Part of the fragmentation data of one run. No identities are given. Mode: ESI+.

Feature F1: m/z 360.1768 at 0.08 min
{"ms2": [[105.029, 100], [106.032, 15], [163.071, 46], [164.073, 5]]}

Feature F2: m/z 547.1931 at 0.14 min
{"ms2": [[233.071, 10], [337.102, 100], [337.144, 5], [338.105, 38]]}

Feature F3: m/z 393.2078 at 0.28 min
{"ms2": [[105.029, 2], [153.039, 2], [173.028, 3], [182.980, 2], [199.047, 3], [203.048, 12], [211.051, 5], [215.013, 12], [215.068, 2], [393.207, 100]]}

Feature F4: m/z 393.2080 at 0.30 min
{"ms2": [[151.039, 7], [195.106, 5], [199.042, 6], [203.054, 16], [211.054, 5], [213.079, 4], [215.014, 29], [231.069, 4], [261.113, 6], [393.206, 100]]}

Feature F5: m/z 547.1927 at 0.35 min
{"ms2": [[105.029, 3], [142.936, 3], [233.077, 12], [234.081, 3], [337.102, 100], [338.105, 19]]}

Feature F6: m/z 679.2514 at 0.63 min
{"ms2": [[163.076, 2], [337.102, 59], [338.108, 8], [365.134, 100], [366.138, 14], [367.143, 2]]}

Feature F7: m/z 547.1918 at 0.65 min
{"ms2": [[233.078, 15], [234.076, 4], [337.103, 100], [338.104, 27]]}

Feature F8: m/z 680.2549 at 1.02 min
{"ms2": [[337.102, 54], [338.106, 9], [365.133, 100], [366.137, 15], [367.143, 3]]}

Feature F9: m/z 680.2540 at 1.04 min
{"ms2": [[243.100, 2], [337.102, 46], [338.109, 9], [339.109, 3], [365.134, 100], [366.136, 27]]}

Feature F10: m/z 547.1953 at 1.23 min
{"ms2": [[103.051, 3], [233.079, 13], [234.082, 2], [272.033, 3], [298.812, 3], [315.091, 4], [336.852, 2], [337.102, 100], [338.103, 21], [369.111, 3], [400.083, 3]]}

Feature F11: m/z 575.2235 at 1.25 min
{"ms2": [[145.022, 9], [233.077, 10], [261.110, 10], [262.106, 13], [281.027, 7], [337.101, 79], [337.154, 8], [338.105, 33], [365.132, 100], [366.141, 23], [378.089, 7], [476.793, 8], [495.178, 7], [535.321, 7]]}

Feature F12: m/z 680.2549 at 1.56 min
{"ms2": [[243.097, 3], [337.104, 40], [338.107, 11], [365.134, 100], [366.137, 23], [367.140, 6]]}

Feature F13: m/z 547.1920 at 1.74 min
{"ms2": [[225.064, 4], [233.074, 13], [234.087, 3], [239.070, 2], [337.102, 100], [337.883, 2], [338.106, 20], [339.113, 3], [339.268, 3], [342.028, 4], [369.099, 2], [400.797, 2], [421.900, 3], [447.264, 3]]}

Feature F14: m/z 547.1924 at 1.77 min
{"ms2": [[160.984, 5], [166.021, 4], [231.059, 4], [233.074, 22], [235.950, 4], [296.854, 4], [337.058, 4], [337.104, 100], [337.166, 4], [338.105, 10], [399.074, 8], [405.951, 4], [428.820, 5], [486.808, 5]]}

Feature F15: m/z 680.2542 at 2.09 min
{"ms2": [[337.101, 56], [337.155, 2], [338.106, 14], [365.134, 100], [366.141, 32], [367.144, 5]]}

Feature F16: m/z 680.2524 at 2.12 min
{"ms2": [[337.103, 43], [338.106, 13], [339.113, 2], [365.133, 100], [366.137, 14]]}

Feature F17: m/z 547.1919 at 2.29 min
{"ms2": [[233.077, 10], [235.039, 4], [255.034, 2], [269.083, 3], [337.013, 3], [337.102, 100], [337.205, 3], [338.105, 13], [339.103, 4], [365.129, 2], [380.936, 5], [384.087, 2], [394.947, 2], [521.105, 3]]}

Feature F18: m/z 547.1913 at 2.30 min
{"ms2": [[157.081, 3], [167.057, 3], [232.069, 3], [233.073, 14], [234.077, 7], [247.038, 3], [256.868, 3], [334.096, 3], [337.103, 100], [338.105, 21], [339.103, 8], [359.997, 3], [388.839, 3], [439.318, 3]]}

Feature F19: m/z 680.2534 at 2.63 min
{"ms2": [[337.102, 64], [338.107, 7], [365.135, 100], [366.136, 28], [367.149, 4]]}

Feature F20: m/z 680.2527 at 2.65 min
{"ms2": [[243.101, 2], [337.102, 46], [338.109, 6], [365.134, 100], [366.138, 22], [367.137, 4]]}

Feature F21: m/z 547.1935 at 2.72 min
{"ms2": [[101.057, 3], [233.075, 11], [234.904, 2], [300.809, 2], [337.103, 100], [338.107, 23], [339.207, 2], [348.146, 2], [383.046, 2]]}

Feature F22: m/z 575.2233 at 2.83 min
{"ms2": [[216.896, 6], [224.871, 8], [243.110, 6], [247.039, 6], [259.087, 6], [261.109, 19], [262.109, 12], [278.023, 7], [337.104, 79], [338.104, 16], [359.048, 8], [365.132, 100], [366.142, 20], [368.135, 10]]}

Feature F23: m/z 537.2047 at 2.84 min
{"ms2": [[105.028, 5], [160.986, 5], [174.051, 5], [215.014, 6], [225.105, 14], [245.071, 4], [336.952, 4], [337.102, 100], [338.104, 21], [365.128, 6], [375.056, 5], [400.141, 6], [425.296, 4], [455.815, 4]]}

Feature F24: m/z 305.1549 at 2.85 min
{"ms2": [[105.029, 12], [109.061, 6], [120.974, 7], [124.972, 10], [135.068, 11], [153.089, 9], [179.979, 8], [183.011, 8], [189.038, 7], [212.038, 7], [228.903, 6], [239.062, 6], [252.975, 10], [305.154, 100]]}

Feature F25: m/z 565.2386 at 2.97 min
{"ms2": [[139.030, 4], [251.122, 100], [252.125, 6], [253.137, 4], [257.066, 3], [297.062, 3], [313.051, 5], [337.103, 17], [338.119, 7], [365.130, 19], [389.085, 5], [400.077, 5], [415.254, 3], [459.118, 4]]}

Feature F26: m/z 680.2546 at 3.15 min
{"ms2": [[337.103, 56], [338.107, 9], [365.134, 100], [366.137, 22], [367.142, 3]]}

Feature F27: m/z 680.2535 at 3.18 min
{"ms2": [[337.104, 46], [338.105, 10], [365.134, 100], [366.136, 28], [367.140, 4]]}

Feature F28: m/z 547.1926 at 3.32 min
{"ms2": [[153.113, 2], [169.076, 2], [233.076, 13], [234.076, 2], [267.127, 2], [337.103, 100], [338.105, 22], [350.925, 2], [421.146, 2], [435.054, 2], [481.266, 3], [481.365, 2], [499.143, 2], [526.264, 2]]}

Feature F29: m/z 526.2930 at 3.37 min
{"ms2": [[124.078, 12], [179.063, 11], [221.076, 13], [233.033, 11], [265.284, 13], [281.127, 11], [290.099, 12], [337.101, 67], [338.121, 14], [352.968, 11], [365.091, 12], [433.048, 13], [518.831, 16], [526.291, 100]]}

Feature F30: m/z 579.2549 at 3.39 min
{"ms2": [[133.083, 13], [149.053, 12], [207.100, 11], [265.139, 32], [267.122, 12], [267.157, 26], [309.086, 9], [334.046, 7], [337.102, 100], [338.105, 26], [339.115, 11], [365.135, 14], [366.133, 10], [367.143, 7]]}

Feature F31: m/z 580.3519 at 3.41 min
{"ms2": [[169.046, 4], [205.083, 3], [233.079, 4], [265.142, 6], [267.155, 43], [268.153, 5], [280.024, 3], [306.087, 3], [337.102, 100], [338.104, 11], [339.108, 7], [365.133, 5], [407.050, 3], [525.282, 3]]}

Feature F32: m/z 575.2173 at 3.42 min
{"ms2": [[103.034, 10], [149.055, 13], [233.086, 15], [251.072, 11], [260.958, 10], [261.108, 38], [299.070, 8], [305.082, 9], [318.848, 16], [337.103, 85], [338.105, 21], [365.138, 100], [366.142, 31], [367.132, 13]]}

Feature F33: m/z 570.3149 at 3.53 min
{"ms2": [[137.096, 16], [181.058, 14], [189.086, 15], [233.114, 42], [249.110, 86], [253.090, 15], [334.201, 15], [337.098, 41], [344.028, 14], [351.086, 14], [418.131, 14], [450.203, 15], [501.130, 15], [570.321, 100]]}

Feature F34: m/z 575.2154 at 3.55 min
{"ms2": [[130.055, 10], [149.055, 35], [195.115, 12], [259.109, 9], [261.111, 23], [287.048, 12], [299.114, 10], [301.134, 9], [337.101, 87], [338.108, 20], [365.133, 100], [366.137, 14], [425.128, 14], [575.209, 35]]}

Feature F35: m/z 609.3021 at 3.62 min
{"ms2": [[267.155, 100], [268.156, 12], [337.097, 2], [365.136, 13], [366.134, 2]]}

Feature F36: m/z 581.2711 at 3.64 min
{"ms2": [[267.155, 100], [268.157, 11], [337.101, 12]]}

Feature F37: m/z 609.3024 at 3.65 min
{"ms2": [[237.109, 2], [265.132, 4], [267.154, 100], [267.235, 2], [268.156, 13], [293.140, 6], [295.140, 3], [297.126, 3], [337.103, 17], [338.108, 2], [355.190, 2], [358.163, 2], [365.137, 23], [373.063, 2]]}

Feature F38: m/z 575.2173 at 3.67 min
{"ms2": [[164.076, 8], [201.091, 10], [227.163, 10], [261.106, 44], [262.119, 12], [263.121, 14], [329.137, 7], [337.105, 73], [338.103, 17], [365.133, 100], [366.139, 46], [377.095, 11], [387.754, 7], [410.079, 7]]}

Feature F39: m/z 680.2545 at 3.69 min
{"ms2": [[337.103, 43], [338.108, 11], [365.134, 100], [366.138, 26], [367.143, 3]]}

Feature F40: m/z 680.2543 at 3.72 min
{"ms2": [[337.102, 55], [338.106, 10], [365.134, 100], [366.139, 23], [367.138, 5]]}

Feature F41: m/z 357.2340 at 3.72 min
{"ms2": [[105.028, 70], [123.045, 7], [133.084, 13], [163.071, 100], [189.036, 9], [196.014, 7], [197.009, 7], [199.037, 9], [215.024, 17], [218.092, 8], [233.034, 9], [271.169, 8], [332.031, 7], [355.283, 18]]}

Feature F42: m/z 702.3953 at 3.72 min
{"ms2": [[91.049, 14], [105.031, 13], [149.095, 15], [163.071, 57], [181.047, 15], [210.118, 14], [237.001, 15], [331.229, 16], [365.131, 59], [407.050, 20], [538.504, 16], [547.142, 13], [591.935, 14], [702.396, 100]]}

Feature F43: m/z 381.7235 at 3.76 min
{"ms2": [[105.028, 31], [133.082, 100], [149.053, 32], [159.077, 26], [177.105, 28], [178.115, 42], [181.084, 26], [183.101, 26], [225.109, 42], [231.073, 35], [233.062, 39], [251.076, 28], [307.149, 30], [319.179, 35]]}

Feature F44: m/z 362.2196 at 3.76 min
{"ms2": [[102.062, 5], [105.029, 60], [106.031, 5], [119.075, 3], [134.094, 3], [163.072, 100], [163.107, 4], [164.078, 14], [165.080, 5], [181.050, 4], [225.035, 3], [243.103, 4], [269.102, 4], [273.175, 3]]}

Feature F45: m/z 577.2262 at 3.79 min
{"ms2": [[190.951, 4], [213.054, 4], [261.066, 7], [261.107, 15], [265.139, 100], [266.142, 7], [281.053, 4], [337.028, 4], [337.104, 93], [338.111, 15], [365.133, 51], [366.135, 12], [367.143, 5], [577.224, 28]]}

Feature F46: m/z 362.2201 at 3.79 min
{"ms2": [[81.065, 4], [105.029, 100], [106.034, 6], [163.071, 93], [164.074, 9], [181.077, 3], [203.049, 4], [207.105, 6], [221.062, 5], [232.107, 3], [243.082, 6], [259.165, 4], [314.097, 3], [342.098, 4]]}

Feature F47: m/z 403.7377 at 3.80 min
{"ms2": [[133.081, 100], [167.065, 34], [174.042, 22], [177.109, 28], [221.142, 41], [286.135, 27], [287.144, 24], [306.147, 26], [330.103, 33], [331.118, 26], [381.201, 34], [381.701, 27], [383.140, 22], [384.154, 30]]}

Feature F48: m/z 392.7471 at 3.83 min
{"ms2": [[102.058, 61], [109.097, 77], [133.080, 73], [137.056, 79], [149.015, 60], [167.065, 60], [173.028, 61], [173.057, 61], [177.067, 55], [177.106, 100], [201.022, 60], [215.019, 58], [225.055, 60], [337.129, 64]]}

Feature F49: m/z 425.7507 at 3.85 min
{"ms2": [[89.055, 33], [133.082, 100], [137.092, 34], [167.068, 41], [177.108, 69], [180.076, 28], [193.080, 28], [223.090, 35], [225.142, 40], [259.120, 31], [283.172, 51], [302.089, 27], [403.202, 28], [424.198, 30]]}

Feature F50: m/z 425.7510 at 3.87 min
{"ms2": [[89.056, 38], [121.063, 38], [127.070, 29], [133.080, 88], [167.070, 37], [177.108, 100], [180.985, 90], [193.087, 32], [221.141, 28], [251.101, 28], [265.155, 31], [365.142, 31], [403.204, 38], [425.746, 27]]}

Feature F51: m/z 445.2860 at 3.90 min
{"ms2": [[89.055, 32], [133.081, 100], [177.111, 39], [221.134, 51], [239.143, 15], [245.069, 13], [261.106, 14], [262.119, 16], [263.078, 17], [265.145, 23], [283.172, 34], [315.104, 14], [391.207, 14], [419.225, 13]]}

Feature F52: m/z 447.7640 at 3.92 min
{"ms2": [[89.055, 27], [133.082, 45], [177.106, 33], [185.044, 16], [221.135, 22], [259.036, 16], [259.092, 23], [263.079, 22], [263.124, 25], [265.145, 48], [267.151, 54], [268.093, 100], [285.109, 25], [415.164, 16]]}

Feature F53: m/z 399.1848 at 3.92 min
{"ms2": [[191.074, 11], [193.069, 10], [211.089, 35], [212.086, 10], [227.059, 6], [229.089, 100], [230.090, 23], [231.088, 12], [247.099, 72], [248.101, 12], [249.100, 18], [381.174, 12], [382.175, 9], [399.186, 17]]}

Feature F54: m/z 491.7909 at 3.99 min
{"ms2": [[89.056, 28], [133.082, 100], [134.083, 16], [144.070, 18], [147.077, 17], [166.086, 45], [177.109, 93], [195.120, 14], [221.135, 18], [233.071, 21], [281.130, 15], [281.150, 14], [283.173, 45], [407.066, 13]]}

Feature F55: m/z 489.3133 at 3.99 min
{"ms2": [[89.055, 11], [133.082, 100], [146.093, 8], [155.101, 7], [177.108, 65], [178.113, 12], [195.126, 8], [215.052, 8], [221.138, 18], [233.075, 16], [234.083, 8], [279.123, 13], [281.134, 12], [283.173, 23]]}

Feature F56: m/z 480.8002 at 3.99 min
{"ms2": [[89.055, 27], [107.045, 100], [108.049, 25], [133.059, 15], [133.082, 69], [147.078, 18], [149.053, 15], [177.108, 38], [187.107, 78], [233.074, 33], [281.153, 49], [282.160, 17], [337.106, 16], [479.254, 22]]}

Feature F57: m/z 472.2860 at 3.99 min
{"ms2": [[89.055, 23], [107.053, 9], [133.078, 15], [177.106, 22], [196.072, 11], [233.075, 52], [234.078, 29], [261.109, 100], [262.112, 27], [263.085, 13], [263.121, 73], [265.138, 29], [353.219, 13], [364.144, 21]]}

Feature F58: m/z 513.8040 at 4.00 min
{"ms2": [[131.068, 12], [133.081, 29], [143.034, 10], [177.112, 21], [221.135, 13], [233.076, 100], [287.024, 14], [300.989, 9], [303.115, 14], [305.131, 13], [307.189, 9], [327.129, 22], [463.258, 11], [512.133, 11]]}

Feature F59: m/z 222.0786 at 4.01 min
{"ms2": [[105.029, 62], [106.029, 5], [121.030, 4], [145.009, 4], [147.047, 8], [149.055, 15], [163.022, 14], [165.055, 6], [181.031, 24], [182.031, 7], [199.042, 100], [200.043, 20], [201.038, 9], [207.049, 11]]}

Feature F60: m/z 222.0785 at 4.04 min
{"ms2": [[105.029, 63], [121.030, 8], [147.045, 5], [149.058, 15], [163.020, 11], [165.058, 5], [173.020, 4], [181.031, 23], [182.031, 10], [183.030, 4], [199.042, 100], [200.044, 16], [201.039, 12], [207.047, 11]]}

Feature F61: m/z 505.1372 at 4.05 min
{"ms2": [[160.987, 15], [178.998, 26], [197.010, 25], [215.020, 82], [233.031, 8], [249.042, 24], [267.050, 84], [268.055, 7], [285.063, 100], [286.064, 8], [295.045, 67], [295.151, 9], [313.059, 54], [314.059, 8]]}

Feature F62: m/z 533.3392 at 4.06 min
{"ms2": [[89.056, 16], [133.084, 100], [144.073, 15], [155.098, 21], [166.088, 18], [177.110, 45], [188.100, 24], [221.135, 35], [233.076, 18], [239.146, 16], [283.172, 22], [323.145, 30], [325.159, 21], [325.199, 22]]}

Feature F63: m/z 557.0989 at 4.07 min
{"ms2": [[133.084, 13], [166.081, 9], [177.112, 13], [215.023, 19], [233.075, 15], [249.034, 9], [267.051, 29], [285.063, 52], [286.065, 18], [299.035, 9], [347.010, 68], [348.014, 15], [365.022, 100], [366.025, 17]]}

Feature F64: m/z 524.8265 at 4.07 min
{"ms2": [[89.057, 18], [133.082, 75], [144.076, 9], [177.107, 18], [178.115, 13], [181.047, 100], [182.048, 12], [185.073, 16], [199.061, 9], [233.074, 17], [285.065, 12], [330.042, 11], [340.143, 11], [523.266, 9]]}

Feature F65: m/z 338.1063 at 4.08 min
{"ms2": [[105.028, 23], [145.014, 20], [149.055, 21], [160.990, 14], [179.000, 18], [181.035, 14], [197.010, 36], [198.007, 11], [199.039, 25], [215.019, 100], [216.023, 14], [219.011, 9], [249.040, 8], [285.062, 7]]}

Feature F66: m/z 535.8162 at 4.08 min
{"ms2": [[89.055, 45], [133.083, 100], [177.108, 54], [233.070, 15], [265.161, 17], [283.177, 14], [323.139, 16], [323.179, 21], [325.071, 10], [325.131, 15], [325.198, 37], [326.158, 11], [327.128, 10], [337.109, 11]]}

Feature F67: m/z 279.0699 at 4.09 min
{"ms2": [[92.055, 10], [105.029, 30], [123.076, 9], [145.009, 23], [149.057, 18], [160.987, 11], [163.020, 19], [164.026, 11], [174.017, 10], [181.032, 19], [199.042, 100], [201.044, 13], [215.020, 13], [225.054, 20]]}

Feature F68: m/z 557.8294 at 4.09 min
{"ms2": [[89.055, 29], [133.082, 100], [144.073, 14], [166.087, 22], [177.108, 71], [188.100, 18], [221.137, 48], [254.138, 22], [265.167, 14], [283.173, 27], [327.198, 25], [347.011, 20], [365.021, 88], [538.326, 12]]}

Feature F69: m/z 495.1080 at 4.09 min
{"ms2": [[151.035, 100], [160.989, 20], [169.047, 19], [179.000, 25], [181.042, 14], [197.009, 26], [199.074, 19], [215.021, 69], [237.090, 17], [267.052, 38], [285.018, 21], [285.060, 77], [287.019, 14], [303.022, 24]]}

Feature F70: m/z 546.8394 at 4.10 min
{"ms2": [[133.083, 2], [233.075, 11], [337.103, 100], [338.107, 20], [339.109, 2]]}

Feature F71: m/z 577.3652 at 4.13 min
{"ms2": [[89.057, 4], [133.082, 31], [177.110, 14], [221.139, 4], [233.075, 7], [261.107, 6], [265.134, 3], [265.166, 3], [283.174, 5], [337.103, 19], [338.103, 6], [365.135, 100], [366.138, 23], [367.142, 4]]}

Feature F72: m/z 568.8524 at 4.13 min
{"ms2": [[89.054, 22], [131.065, 19], [133.082, 100], [163.070, 20], [177.109, 60], [221.138, 16], [239.152, 13], [265.165, 15], [267.052, 11], [283.170, 25], [337.101, 50], [471.187, 18], [566.314, 12], [567.303, 30]]}

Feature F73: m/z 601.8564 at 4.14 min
{"ms2": [[102.064, 13], [133.083, 79], [155.096, 19], [177.108, 39], [210.118, 17], [217.101, 13], [221.134, 21], [233.080, 15], [283.169, 18], [289.147, 15], [337.099, 14], [365.135, 100], [371.220, 13], [407.058, 18]]}

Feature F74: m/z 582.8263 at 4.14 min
{"ms2": [[133.084, 100], [144.074, 39], [166.087, 38], [177.110, 50], [188.104, 21], [267.152, 31], [283.172, 30], [320.176, 21], [337.103, 48], [338.106, 38], [487.143, 21], [572.325, 22], [580.311, 47], [582.823, 90]]}

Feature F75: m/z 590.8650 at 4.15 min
{"ms2": [[133.082, 100], [134.087, 13], [175.092, 14], [177.108, 84], [178.110, 29], [188.097, 18], [195.121, 18], [210.110, 15], [221.134, 35], [265.167, 22], [277.100, 65], [337.103, 91], [338.108, 25], [365.137, 87]]}

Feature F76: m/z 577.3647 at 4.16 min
{"ms2": [[133.082, 4], [177.107, 3], [233.074, 5], [261.107, 3], [263.087, 29], [264.089, 4], [337.101, 55], [338.108, 8], [365.134, 100], [366.138, 30], [367.141, 7]]}

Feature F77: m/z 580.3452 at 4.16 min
{"ms2": [[124.075, 7], [133.083, 39], [177.110, 11], [263.085, 49], [264.087, 18], [265.138, 14], [267.112, 9], [267.152, 19], [285.115, 9], [337.103, 100], [338.112, 29], [339.104, 11], [365.122, 8], [415.215, 9]]}

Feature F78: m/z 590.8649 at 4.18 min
{"ms2": [[89.055, 10], [133.081, 8], [139.039, 3], [155.096, 3], [177.109, 3], [233.073, 3], [277.103, 100], [278.109, 19], [279.110, 5], [337.102, 25], [338.094, 3], [365.138, 20], [366.132, 4], [589.302, 3]]}

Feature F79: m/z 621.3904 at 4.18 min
{"ms2": [[89.055, 7], [133.084, 69], [166.086, 10], [175.096, 13], [177.109, 51], [199.122, 8], [221.134, 14], [233.075, 7], [277.103, 100], [278.107, 22], [283.178, 16], [305.131, 13], [365.132, 32], [366.141, 7]]}

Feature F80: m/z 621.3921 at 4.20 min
{"ms2": [[89.055, 16], [133.081, 39], [155.094, 6], [177.108, 16], [188.097, 13], [199.119, 14], [221.131, 12], [276.154, 6], [277.102, 100], [278.109, 10], [283.170, 8], [305.133, 7], [337.105, 16], [619.334, 7]]}

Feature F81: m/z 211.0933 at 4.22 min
{"ms2": [[77.028, 7], [78.037, 4], [87.882, 4], [91.052, 7], [105.028, 100], [106.033, 11], [128.982, 7], [129.038, 4], [135.109, 4], [137.091, 4], [149.055, 17], [191.062, 5], [199.046, 7], [209.068, 12]]}

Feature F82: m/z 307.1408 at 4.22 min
{"ms2": [[91.053, 2], [105.030, 4], [139.002, 3], [149.096, 2], [155.037, 5], [165.037, 3], [173.043, 9], [191.056, 25], [192.058, 2], [193.092, 4], [203.066, 2], [209.066, 100], [210.075, 6], [227.077, 15]]}

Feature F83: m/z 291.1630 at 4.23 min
{"ms2": [[105.030, 5], [140.060, 5], [157.068, 8], [175.079, 16], [177.076, 5], [181.030, 5], [191.055, 9], [193.091, 100], [194.089, 10], [195.088, 14], [209.070, 8], [231.101, 11], [255.145, 7], [273.152, 18]]}

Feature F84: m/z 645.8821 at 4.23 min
{"ms2": [[89.055, 30], [133.082, 100], [149.056, 83], [150.059, 21], [175.094, 19], [177.110, 31], [178.110, 20], [221.138, 26], [283.175, 39], [315.115, 37], [331.150, 17], [335.181, 16], [337.104, 57], [643.902, 18]]}

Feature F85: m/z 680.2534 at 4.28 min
{"ms2": [[337.103, 42], [338.105, 9], [339.111, 2], [365.134, 100], [366.137, 22], [367.140, 5]]}

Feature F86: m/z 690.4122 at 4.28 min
{"ms2": [[87.039, 13], [133.083, 100], [135.078, 15], [159.107, 13], [175.095, 16], [177.106, 34], [188.098, 21], [193.122, 22], [210.114, 14], [221.134, 23], [232.123, 17], [263.164, 16], [337.101, 27], [349.197, 17]]}

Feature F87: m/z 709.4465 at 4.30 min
{"ms2": [[93.067, 5], [131.081, 8], [133.083, 8], [151.076, 3], [177.111, 10], [219.124, 3], [221.132, 3], [265.174, 4], [331.171, 4], [337.099, 5], [365.136, 100], [366.139, 22], [367.144, 8], [499.523, 3]]}

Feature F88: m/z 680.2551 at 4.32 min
{"ms2": [[337.103, 50], [338.106, 10], [365.135, 100], [366.137, 21], [367.136, 3]]}

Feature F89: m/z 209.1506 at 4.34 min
{"ms2": [[77.035, 16], [105.029, 100], [109.060, 8], [135.022, 8], [135.078, 22], [141.031, 5], [149.054, 38], [181.028, 6], [193.046, 7], [199.042, 5], [206.041, 8]]}

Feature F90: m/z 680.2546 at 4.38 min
{"ms2": [[337.102, 49], [338.107, 11], [339.107, 2], [365.134, 100], [366.138, 20], [367.139, 4]]}

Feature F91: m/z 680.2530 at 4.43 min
{"ms2": [[181.045, 2], [337.102, 45], [338.105, 10], [365.133, 100], [366.137, 26], [367.137, 2]]}

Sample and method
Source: Homo sapiens
Instrument: maXis
Study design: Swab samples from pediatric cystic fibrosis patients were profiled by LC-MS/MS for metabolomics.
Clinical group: pediatric cystic fibrosis
Method: maXis LC-MS/MS
Data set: Pediatric CF samples
